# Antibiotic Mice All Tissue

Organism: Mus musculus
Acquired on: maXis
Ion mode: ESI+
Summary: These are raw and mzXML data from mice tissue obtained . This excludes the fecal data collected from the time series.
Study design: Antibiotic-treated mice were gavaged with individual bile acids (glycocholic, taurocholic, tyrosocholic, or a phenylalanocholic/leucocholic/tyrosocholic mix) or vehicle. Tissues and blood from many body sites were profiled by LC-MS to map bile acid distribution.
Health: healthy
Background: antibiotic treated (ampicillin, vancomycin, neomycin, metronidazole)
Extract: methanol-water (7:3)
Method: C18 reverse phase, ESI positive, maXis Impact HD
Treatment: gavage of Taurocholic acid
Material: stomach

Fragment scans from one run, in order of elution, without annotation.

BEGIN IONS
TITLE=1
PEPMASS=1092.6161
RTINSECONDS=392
104.1056 22
184.0786 10
358.1718 5
361.2189 5
444.2902 5
462.3069 6
468.3612 11
490.3056 9
494.3471 14
497.3339 5
498.2877 8
508.3260 6
519.3126 5
520.3463 100
521.3501 24
522.3584 8
542.2896 6
600.3256 5
END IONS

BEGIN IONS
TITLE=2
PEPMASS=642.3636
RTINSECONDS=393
94.0643 8
122.0643 31
152.0688 28
170.0786 14
184.0683 11
188.0903 54
206.0894 12
220.0152 14
276.0607 8
294.0355 8
294.0638 9
294.0904 8
339.2101 11
339.2873 100
340.2894 28
540.3181 20
558.3029 27
558.3535 8
END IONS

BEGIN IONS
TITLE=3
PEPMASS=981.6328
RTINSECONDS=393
104.1063 16
181.0289 2
184.0681 8
429.2352 2
459.2438 2
466.3307 22
467.3151 7
468.3592 3
488.3079 5
516.2761 2
518.3096 7
518.3452 7
519.3063 3
520.3365 100
521.3392 28
522.3420 6
530.3207 2
543.3336 2
END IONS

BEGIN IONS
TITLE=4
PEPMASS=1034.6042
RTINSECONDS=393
101.0712 8
142.0274 9
183.1444 7
184.0766 12
339.2849 9
462.2180 11
462.2975 100
463.3025 23
464.2886 9
466.3305 87
467.3301 15
483.2550 7
518.3190 12
520.3445 32
521.3712 11
522.3505 13
542.3141 7
568.8433 7
END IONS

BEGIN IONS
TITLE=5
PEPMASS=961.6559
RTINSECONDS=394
104.1079 9
184.0724 100
185.0721 8
313.2628 7
313.2765 8
454.2883 16
466.2153 11
466.3241 81
467.3237 20
467.3756 13
468.3460 10
496.2026 9
496.3351 78
497.3369 21
497.3759 16
498.3346 5
508.3277 5
518.3186 7
END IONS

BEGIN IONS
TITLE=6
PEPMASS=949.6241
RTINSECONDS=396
104.1099 1
184.0773 94
185.0807 5
186.0903 1
313.2847 3
454.3193 6
478.3355 3
494.3319 2
496.3488 100
497.3515 28
498.2635 1
498.3381 4
498.3760 4
END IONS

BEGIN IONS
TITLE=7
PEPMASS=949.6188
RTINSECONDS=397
104.1071 7
136.0739 4
184.0741 80
185.0766 5
313.2764 11
314.2803 4
454.2925 18
476.2661 3
479.3346 4
494.3240 4
496.3359 100
497.3417 21
498.2185 4
498.2596 11
498.3470 5
499.2496 3
542.3206 4
543.3211 4
END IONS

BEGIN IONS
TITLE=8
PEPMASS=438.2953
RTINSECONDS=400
84.0854 5
109.0986 4
112.1112 4
135.1225 4
155.0139 5
264.2779 6
266.2835 100
267.2878 31
284.2895 13
285.3068 4
END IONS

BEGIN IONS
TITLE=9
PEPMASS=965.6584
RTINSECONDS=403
104.1056 6
105.1122 2
127.1482 1
184.0751 20
419.2544 1
466.3369 2
468.3472 1
478.3255 4
480.3165 2
495.3539 1
496.1921 1
496.2594 4
496.3411 100
497.2351 1
497.3447 22
498.3449 5
518.3162 4
522.3674 6
END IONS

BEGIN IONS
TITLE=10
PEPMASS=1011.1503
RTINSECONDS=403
104.1064 34
105.1090 2
184.0712 4
459.2442 3
496.2452 3
496.3421 100
497.2803 2
497.3513 29
498.3508 4
518.2116 4
518.3230 82
519.2665 5
519.3300 26
520.3388 4
534.3676 2
766.4974 2
991.6713 3
1011.1488 6
END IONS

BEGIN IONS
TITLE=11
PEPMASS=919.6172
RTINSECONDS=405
155.0090 2
198.0521 2
216.0623 5
266.2832 4
284.2931 4
308.2927 4
339.2879 55
340.2921 14
419.2537 6
420.2822 4
438.2968 55
439.3000 14
440.3094 4
462.2969 25
463.3012 6
480.3068 100
481.3110 26
482.3163 9
END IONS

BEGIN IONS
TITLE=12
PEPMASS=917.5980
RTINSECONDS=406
155.0114 3
198.0535 2
216.0633 4
266.2836 4
284.2939 5
308.2933 4
339.2886 54
340.2921 13
395.2534 2
419.2557 5
420.2858 5
438.2980 55
439.3003 15
462.2983 24
463.2997 6
480.3083 100
481.3127 27
482.3186 6
END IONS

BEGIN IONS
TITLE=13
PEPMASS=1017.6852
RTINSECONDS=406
104.1071 19
184.0727 100
185.0787 4
308.9320 3
438.2937 16
439.3109 4
496.3393 87
497.3401 31
498.3403 6
520.3350 7
521.3488 4
522.3579 79
523.3574 25
524.3546 6
534.3685 4
679.4160 4
1015.6153 4
1017.6869 30
END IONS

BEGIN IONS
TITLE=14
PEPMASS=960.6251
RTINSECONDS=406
184.0730 100
185.0763 6
339.2865 3
438.2981 5
439.3052 2
440.3140 1
462.2954 1
480.3075 7
481.3098 1
504.3439 3
520.3442 12
521.3442 4
522.2571 2
522.3545 85
523.2873 1
523.3596 29
524.3649 4
END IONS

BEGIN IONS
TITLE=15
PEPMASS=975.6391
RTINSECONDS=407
104.1092 14
184.0711 17
284.3000 4
306.2758 4
314.1502 4
420.3044 4
438.2945 8
478.3350 6
496.3340 100
497.3463 16
504.3038 5
534.3591 13
535.3550 4
540.3044 4
540.3679 24
541.3636 11
824.4773 4
END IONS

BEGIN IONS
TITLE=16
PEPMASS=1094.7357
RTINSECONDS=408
438.2973 100
439.3007 24
440.3040 4
875.5873 17
876.5945 9
877.6004 3
END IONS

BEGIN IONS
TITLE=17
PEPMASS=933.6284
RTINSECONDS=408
104.1061 5
184.0735 14
185.0759 1
258.1097 2
438.2990 2
464.3150 1
478.3287 3
479.3365 1
496.3393 100
497.3424 29
498.3466 4
END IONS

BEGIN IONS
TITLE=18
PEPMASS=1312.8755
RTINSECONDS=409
438.2968 100
439.2991 22
440.3096 5
496.3369 1
875.5864 55
876.4925 2
876.5930 25
877.5923 7
878.5988 2
1312.8822 1
END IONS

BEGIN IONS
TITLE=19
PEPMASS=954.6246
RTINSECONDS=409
104.1075 4
155.0110 2
184.0728 7
198.0519 2
258.1078 13
259.1110 3
266.2842 10
284.2924 9
395.2517 2
420.2859 10
438.2978 100
439.3009 24
440.3007 4
480.3412 4
481.3494 3
518.3177 5
520.3365 5
522.3535 42
END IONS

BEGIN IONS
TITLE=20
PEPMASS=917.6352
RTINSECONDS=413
104.1068 7
105.1105 2
181.0243 1
240.1030 2
442.3517 4
480.3447 100
481.2653 2
481.3502 23
482.3566 13
483.3570 2
END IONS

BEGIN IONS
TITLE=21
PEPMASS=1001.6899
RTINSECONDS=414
104.1070 9
184.0731 7
480.3429 100
481.3445 24
482.3552 8
483.3574 2
494.3604 2
504.3399 3
520.3351 4
521.3410 1
522.3535 91
523.3553 25
524.3574 4
536.3702 2
583.4403 2
625.4484 2
999.6781 1
1001.6879 30
END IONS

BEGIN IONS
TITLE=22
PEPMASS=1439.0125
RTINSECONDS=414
464.3167 7
480.3438 73
481.3456 20
482.3543 7
483.3554 4
496.3459 4
502.3269 6
503.3236 4
510.3590 6
522.3627 10
523.3534 3
959.5789 4
959.6776 100
960.6874 48
961.6954 21
962.6930 7
975.6671 4
1001.6665 3
END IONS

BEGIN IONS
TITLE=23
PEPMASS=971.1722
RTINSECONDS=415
104.1098 8
313.2720 6
464.3129 18
480.3468 100
481.3498 30
482.3559 21
486.3005 10
496.3398 9
502.3312 13
503.3263 11
504.3367 10
506.3234 35
507.2701 8
507.3222 13
508.3367 11
510.3535 18
959.6851 10
960.7010 6
END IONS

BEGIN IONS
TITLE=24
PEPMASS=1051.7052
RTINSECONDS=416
104.1074 22
184.0716 7
339.1412 3
480.3443 100
481.3448 25
482.3599 26
483.3585 4
502.3372 4
554.3410 3
568.3287 4
570.3589 6
572.2635 4
572.3701 85
573.3704 31
574.3665 10
583.4452 5
675.4698 3
1051.7000 20
END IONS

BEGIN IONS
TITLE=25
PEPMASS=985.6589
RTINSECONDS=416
104.1052 16
184.0715 11
240.0988 2
443.2513 5
480.3470 34
481.3546 9
482.3508 3
496.3412 3
502.3304 35
503.3308 8
504.3432 10
510.3549 6
520.3457 5
522.2580 2
522.3569 100
523.3584 31
524.3653 5
544.3458 2
END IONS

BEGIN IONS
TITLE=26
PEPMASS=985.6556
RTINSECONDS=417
104.1040 14
184.0741 14
313.2674 7
443.2507 12
480.3530 26
481.3461 10
482.3527 13
496.3372 15
497.3496 14
502.3253 74
503.3297 25
504.3377 16
510.3446 9
520.3430 7
522.2990 12
522.3551 100
523.3559 35
545.3435 10
END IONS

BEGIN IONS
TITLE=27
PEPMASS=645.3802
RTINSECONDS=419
104.1062 4
122.0576 17
140.0692 16
152.0708 18
170.0824 6
188.0912 50
189.0908 5
206.1009 9
207.1090 4
220.0363 10
294.0738 9
341.3037 100
342.3071 17
349.2356 16
351.2404 3
542.3249 12
543.3159 4
560.3281 14
END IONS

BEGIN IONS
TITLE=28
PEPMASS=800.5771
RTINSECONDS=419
86.0954 2
104.1059 19
105.1081 4
349.2185 2
424.3120 2
426.3260 3
431.2596 3
443.2525 45
444.2608 16
445.2708 9
473.1848 3
473.2513 2
502.2527 5
502.3235 100
503.3314 30
504.3317 28
544.3338 3
667.4826 2
END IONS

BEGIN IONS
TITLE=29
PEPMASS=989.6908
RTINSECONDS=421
104.1057 11
184.0742 4
480.3440 100
481.3481 27
482.3526 9
483.3412 2
496.3345 2
508.3744 36
509.3781 8
510.3536 50
511.3544 11
512.3529 2
522.3539 2
532.3298 2
548.3665 4
549.3727 4
987.7120 5
989.6910 18
END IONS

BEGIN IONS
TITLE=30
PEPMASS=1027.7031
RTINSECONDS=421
104.1062 12
184.0730 6
480.3433 100
481.3448 27
482.3536 9
494.3523 3
502.3194 3
508.3725 6
510.3528 8
518.3224 3
520.3335 3
522.3510 4
530.3557 4
532.3380 4
548.3699 61
549.3727 16
550.3688 4
1027.7024 24
END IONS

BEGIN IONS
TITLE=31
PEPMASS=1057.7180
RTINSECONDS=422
104.1068 25
184.0724 15
492.3461 3
508.3771 35
509.3784 11
510.3552 69
511.3608 23
512.3652 6
530.3601 6
532.3387 5
548.3727 100
549.3756 31
550.3792 6
562.3861 4
570.3485 6
571.3657 4
1055.7407 9
1057.7223 30
END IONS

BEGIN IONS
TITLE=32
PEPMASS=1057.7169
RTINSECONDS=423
104.1078 15
184.0709 9
506.3551 10
507.3647 6
508.3700 23
509.3831 6
510.3633 24
511.3589 10
532.3331 11
548.2897 7
548.3740 100
549.3765 26
570.2942 6
570.3499 22
571.3483 6
1053.7151 6
1055.7369 9
1057.7112 22
END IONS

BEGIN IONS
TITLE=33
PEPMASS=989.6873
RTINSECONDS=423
104.1099 14
184.0728 25
313.2701 9
480.2738 18
480.3335 100
481.3410 34
482.3521 13
496.3416 21
503.3277 7
506.3584 23
507.3564 10
508.3612 30
509.3762 16
510.3582 67
511.3545 8
548.3144 8
548.3608 25
986.7096 7
END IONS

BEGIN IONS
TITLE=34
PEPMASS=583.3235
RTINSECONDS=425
90.0639 6
98.9841 38
104.1074 11
110.0302 5
124.9937 6
146.0581 5
155.0088 100
156.0116 5
184.0729 35
185.0695 4
186.0464 5
255.1374 5
267.2611 10
317.0639 10
341.3106 22
342.2827 9
397.3676 8
459.2331 5
END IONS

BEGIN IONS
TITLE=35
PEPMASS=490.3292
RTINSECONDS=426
95.0824 5
104.1088 4
109.1066 10
123.1127 4
138.1281 4
184.0739 10
191.1806 5
196.1372 4
206.1980 4
228.9739 6
234.2219 4
318.3120 100
319.3219 10
336.3306 33
337.3296 11
416.2888 4
488.2350 4
490.3237 9
END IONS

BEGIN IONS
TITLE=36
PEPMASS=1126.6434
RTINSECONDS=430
88.0354 2
106.0486 12
107.0447 3
260.0520 6
341.3069 57
342.3078 13
354.2876 4
354.3109 3
421.2727 22
422.2832 4
508.2980 33
509.2996 6
522.3552 3
526.2201 5
526.3152 100
527.3179 27
528.3188 6
529.3344 3
END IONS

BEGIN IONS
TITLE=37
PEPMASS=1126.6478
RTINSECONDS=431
106.0499 11
211.1451 3
214.0462 3
260.0537 5
341.3026 51
342.3057 7
354.3019 4
421.1421 3
421.2224 4
421.2690 22
422.2752 5
508.3028 30
509.3043 9
526.3105 100
527.3144 25
528.3204 4
598.3768 4
599.3835 3
END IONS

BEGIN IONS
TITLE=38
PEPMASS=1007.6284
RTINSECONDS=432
106.0510 1
216.0650 2
310.3107 1
341.3045 35
342.3078 8
421.2701 6
422.2753 1
464.3133 19
465.3110 5
480.3483 1
482.3234 100
483.3274 25
484.3296 5
508.3060 2
522.3544 2
523.3645 2
526.3138 7
527.3100 1
END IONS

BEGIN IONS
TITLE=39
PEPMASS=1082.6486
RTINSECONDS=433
310.3068 2
341.3040 26
342.3056 4
376.2032 1
461.2591 1
464.3124 15
465.3282 2
482.3232 100
483.2313 2
483.3279 25
484.3314 5
520.3526 2
598.3912 2
END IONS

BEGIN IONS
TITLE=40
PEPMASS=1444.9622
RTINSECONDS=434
341.3045 2
351.3339 1
464.3129 5
465.3173 2
480.3441 4
481.3469 1
482.3246 80
483.3325 28
484.3292 6
504.3076 1
962.6678 1
963.6436 100
964.5049 3
964.6465 58
965.6531 19
966.6575 2
967.6625 1
1444.9443 8
END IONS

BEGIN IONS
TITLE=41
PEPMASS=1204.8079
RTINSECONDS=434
341.3009 4
342.3061 4
416.3532 3
464.2788 3
464.3205 3
482.3268 100
483.2647 3
483.3354 28
484.2931 3
484.3422 5
870.0721 3
963.5740 5
963.6420 25
964.6310 8
964.6676 8
END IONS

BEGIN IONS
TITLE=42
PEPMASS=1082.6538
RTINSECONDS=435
184.0712 3
198.0530 3
341.2619 3
341.3044 37
342.3008 6
343.3285 3
421.2714 5
422.2748 2
464.3199 23
465.3248 6
466.3287 2
480.3635 3
482.3247 100
483.3312 16
484.3439 4
504.3111 3
526.2957 3
606.4814 2
END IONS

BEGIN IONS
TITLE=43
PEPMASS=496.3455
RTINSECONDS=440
86.0988 3
104.1076 18
105.1104 1
125.0022 6
131.0011 1
155.0133 1
184.0752 100
185.0787 5
216.0677 2
258.1109 2
294.3186 24
295.3215 2
312.3291 5
313.2743 3
392.2888 1
466.3303 1
478.3308 1
496.3503 4
END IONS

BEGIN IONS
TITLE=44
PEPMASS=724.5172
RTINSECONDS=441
246.0930 1
263.7840 2
270.9705 1
372.2464 17
375.2145 12
375.2597 100
376.2377 10
376.2822 21
378.1641 2
435.2507 6
524.3898 9
551.0600 1
674.1904 1
END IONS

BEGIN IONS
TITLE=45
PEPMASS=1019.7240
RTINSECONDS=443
104.1080 13
105.1160 4
184.0774 32
478.3366 4
494.3857 5
496.2944 4
496.3515 74
497.3483 21
498.3502 6
506.3775 5
524.2867 3
524.3835 100
525.3845 24
526.3835 5
538.3997 4
546.3644 7
547.3655 4
1019.7178 22
END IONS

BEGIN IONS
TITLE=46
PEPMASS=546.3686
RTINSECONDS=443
86.0986 3
104.1097 43
105.1136 3
146.9862 26
176.9980 2
184.0790 5
341.3165 23
342.3203 5
443.2686 2
487.2945 100
488.3002 26
489.3009 4
506.3773 1
546.3706 12
END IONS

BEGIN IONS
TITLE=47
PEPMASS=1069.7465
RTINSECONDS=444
104.1090 32
184.0754 4
468.3540 1
487.2892 7
488.2949 2
524.3861 13
525.3912 3
538.4031 2
540.4180 1
544.3436 1
546.3653 100
547.3713 32
548.3842 5
550.4018 4
551.3984 1
1066.7487 2
1067.7699 1
1069.7449 25
END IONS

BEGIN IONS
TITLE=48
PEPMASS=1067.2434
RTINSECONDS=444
104.1106 22
466.3405 7
467.3435 10
468.3526 5
524.3875 39
525.3840 16
526.3958 8
538.4095 5
544.3324 4
546.3692 100
547.3661 15
627.4604 4
END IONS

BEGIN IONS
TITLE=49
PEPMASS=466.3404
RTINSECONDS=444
84.0838 2
98.9851 4
155.0125 4
184.0779 3
294.3225 100
295.3269 21
296.3244 2
312.3326 17
313.3365 6
333.1565 1
392.3001 2
448.3325 1
466.3436 3
END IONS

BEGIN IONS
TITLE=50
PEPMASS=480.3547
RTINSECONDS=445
86.1000 17
98.9907 7
104.1098 32
105.1116 7
109.1074 4
125.0038 44
136.9921 4
149.1399 4
166.0685 4
181.0114 4
181.0343 18
184.0790 100
185.0768 11
193.0917 4
240.1042 11
306.1248 4
341.3106 9
END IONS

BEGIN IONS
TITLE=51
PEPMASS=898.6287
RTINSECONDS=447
104.1083 19
105.0973 2
106.1132 2
184.0725 3
312.3329 3
313.2875 2
438.2979 2
466.3270 8
487.2884 19
488.3032 6
489.2999 4
506.3608 2
524.3816 5
544.3502 2
546.3632 100
547.3656 32
548.3628 4
549.3575 2
END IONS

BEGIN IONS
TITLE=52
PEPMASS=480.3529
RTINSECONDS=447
86.0996 4
95.0901 7
104.0858 4
104.1084 66
105.1080 5
110.0276 4
125.0017 38
166.0719 4
181.0273 30
181.1243 4
184.0751 100
184.1095 6
194.1649 6
224.1021 4
240.0999 13
264.9666 4
341.3090 7
END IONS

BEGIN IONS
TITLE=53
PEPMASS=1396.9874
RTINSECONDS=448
104.1059 2
423.2755 2
438.3095 2
466.2625 8
466.3326 100
467.2794 2
467.3391 32
468.3470 4
480.3609 2
524.3437 3
524.3785 3
546.3430 3
548.2751 2
931.6569 13
932.6337 3
933.6686 3
1392.2489 2
END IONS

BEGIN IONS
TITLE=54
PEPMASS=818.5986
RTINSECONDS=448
155.0090 8
156.0155 4
184.0775 15
198.0616 4
294.3207 15
295.3219 12
312.3313 16
392.2975 8
448.3319 13
450.3311 4
466.2560 4
466.3376 100
467.2546 5
467.3381 32
468.3404 7
488.3100 3
518.3246 7
519.3196 3
END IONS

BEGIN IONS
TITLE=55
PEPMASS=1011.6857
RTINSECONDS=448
104.1086 5
466.3223 5
483.3418 4
518.3319 4
520.3447 4
524.3754 17
525.3822 7
544.3380 7
546.3569 100
547.3574 38
548.2426 4
548.3135 8
548.3647 10
550.4043 21
561.3530 4
620.2398 5
624.2219 4
673.4747 4
END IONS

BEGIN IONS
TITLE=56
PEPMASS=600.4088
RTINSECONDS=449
98.9860 2
104.1090 16
105.1085 2
125.0014 3
155.0135 4
166.0616 1
173.0229 1
184.0171 1
184.0748 100
185.0788 5
186.0790 2
240.1003 1
258.1048 2
326.1676 1
341.3036 13
342.3141 4
582.3830 4
600.4119 7
END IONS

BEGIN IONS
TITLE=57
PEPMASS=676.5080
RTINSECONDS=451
329.2753 1
348.2487 11
348.7500 4
349.2506 1
351.2563 100
352.2599 12
END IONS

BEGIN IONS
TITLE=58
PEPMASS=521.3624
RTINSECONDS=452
86.0970 1
104.1082 30
135.1194 2
184.0744 100
185.0747 1
219.2130 3
237.2244 5
243.0134 1
245.0388 1
258.1021 2
311.2587 2
327.1653 2
385.1860 5
387.1799 1
459.2486 2
506.3053 2
506.3661 4
519.3338 1
END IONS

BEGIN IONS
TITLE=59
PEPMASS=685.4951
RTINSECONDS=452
219.2127 19
237.2222 64
255.2379 11
311.2594 26
312.2620 13
329.2725 14
351.2507 55
352.2580 86
353.2554 100
354.2643 48
355.2643 15
357.1843 12
357.2158 19
357.7321 21
358.2305 19
358.7349 12
383.1787 22
385.1879 36
END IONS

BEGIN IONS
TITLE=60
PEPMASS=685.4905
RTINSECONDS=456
219.2113 20
220.2150 9
237.2202 66
238.2268 10
311.2587 20
327.1604 10
329.2736 18
351.2532 47
352.2516 100
353.2562 88
354.2603 41
357.2313 8
382.1807 9
383.1886 32
385.1880 49
386.1926 16
387.1798 28
388.1952 10
END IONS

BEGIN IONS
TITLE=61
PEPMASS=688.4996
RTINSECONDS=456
135.1161 16
219.2076 18
237.2233 100
238.2274 11
255.2318 15
311.2603 41
329.2632 19
343.1439 9
357.2236 14
383.1903 22
385.1884 83
386.1923 39
387.1423 13
387.1839 51
391.1855 11
393.1833 13
686.5139 37
688.5005 32
END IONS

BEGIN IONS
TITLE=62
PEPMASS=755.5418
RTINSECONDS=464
124.9971 5
184.0721 69
278.1453 4
302.2402 4
306.2819 6
308.2971 4
337.2731 7
377.1874 6
377.2661 20
378.2764 5
379.2727 8
398.2606 5
401.1959 6
401.2645 100
402.2693 36
403.2651 7
411.1913 4
END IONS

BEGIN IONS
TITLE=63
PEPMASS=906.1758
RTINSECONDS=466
104.0993 3
328.1666 3
374.2578 100
374.7600 52
375.2660 10
375.7568 7
377.2628 6
437.2333 4
512.1865 3
549.3276 5
550.3351 4
550.8894 3
551.3945 40
551.8991 30
552.4075 10
552.8908 4
553.3973 4
554.1408 3
END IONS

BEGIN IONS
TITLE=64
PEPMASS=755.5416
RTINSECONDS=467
184.0723 10
377.2682 17
378.2712 4
401.2656 100
402.2696 21
403.2740 4
END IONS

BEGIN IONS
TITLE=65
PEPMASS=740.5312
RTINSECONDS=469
245.2262 38
246.2278 9
263.2359 100
264.2395 20
306.2802 15
313.0983 10
337.2749 42
338.2791 13
355.2823 9
383.2184 10
384.2406 8
387.2704 26
409.2009 16
411.2050 68
412.2058 26
413.2065 42
414.1934 12
418.2037 9
END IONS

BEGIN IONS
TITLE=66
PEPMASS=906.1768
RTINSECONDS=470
337.2691 1
374.2577 100
374.7603 36
375.2607 9
375.7655 5
376.2540 3
376.7552 2
548.3961 1
551.3978 48
551.8984 41
552.4022 11
552.4666 1
552.9031 5
553.3871 3
553.9007 1
555.8284 1
627.5688 1
END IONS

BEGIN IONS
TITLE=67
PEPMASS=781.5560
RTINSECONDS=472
125.0006 6
184.0724 100
185.0688 5
264.2366 5
337.2167 6
338.2134 4
377.2638 30
378.2494 6
378.2748 8
393.2364 11
424.2720 4
425.2502 4
426.2893 8
427.2813 92
428.2834 25
431.2956 14
432.2500 4
432.3094 5
END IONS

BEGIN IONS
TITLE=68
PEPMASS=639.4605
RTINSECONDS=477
109.1029 4
125.1050 4
135.1039 3
151.1141 8
157.1022 4
178.1390 3
185.0805 4
263.2327 4
277.2177 9
278.2178 4
295.2602 7
309.2440 10
331.1513 6
331.2227 100
332.2310 26
333.2216 6
335.2513 12
636.4677 3
END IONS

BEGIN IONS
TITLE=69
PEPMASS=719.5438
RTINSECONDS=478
150.0530 2
184.0738 8
263.2343 2
306.2785 2
309.2861 2
325.1360 2
333.2307 2
335.2515 8
336.2569 4
337.2480 3
365.2668 53
366.2721 7
377.2642 100
378.2697 26
379.2738 2
404.2872 4
520.4642 2
717.4877 2
END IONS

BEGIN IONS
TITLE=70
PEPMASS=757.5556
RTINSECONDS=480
184.0732 71
185.0724 3
331.2253 4
375.2560 2
377.2644 54
378.2169 2
378.2586 10
380.2820 2
400.9427 2
401.2552 3
403.1717 2
403.2808 100
404.2363 3
404.2845 19
576.2814 2
END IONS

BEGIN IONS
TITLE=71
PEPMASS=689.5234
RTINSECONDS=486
239.2353 32
240.1324 27
241.0148 11
313.2708 10
353.2665 50
354.2701 100
355.2717 100
356.2766 37
358.2452 9
358.2795 8
359.2445 80
359.7473 25
360.2424 30
360.7425 12
361.2460 8
461.2499 11
479.2545 24
481.2478 14
END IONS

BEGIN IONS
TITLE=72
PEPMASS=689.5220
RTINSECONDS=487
184.0737 15
239.2380 45
240.1347 19
240.2358 10
241.0107 11
241.1269 10
243.0128 14
353.2664 58
354.2692 79
355.2693 100
356.2742 43
357.7386 18
358.2523 12
359.2488 41
359.7514 11
360.7425 11
479.2504 26
480.2556 12
END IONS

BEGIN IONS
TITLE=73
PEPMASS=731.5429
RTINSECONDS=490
173.0451 3
184.0742 40
240.2673 5
298.2361 7
298.2695 11
353.2567 4
375.2541 5
377.1795 4
377.2662 100
378.2638 32
379.2722 8
384.2548 8
401.2270 4
401.2821 68
402.2837 15
403.2811 48
404.2194 5
404.2753 5
END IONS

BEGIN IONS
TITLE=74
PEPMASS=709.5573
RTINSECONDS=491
184.0730 4
353.2662 100
354.2692 19
355.2738 3
377.2672 64
378.2694 15
379.2827 69
380.2839 18
381.2854 2
END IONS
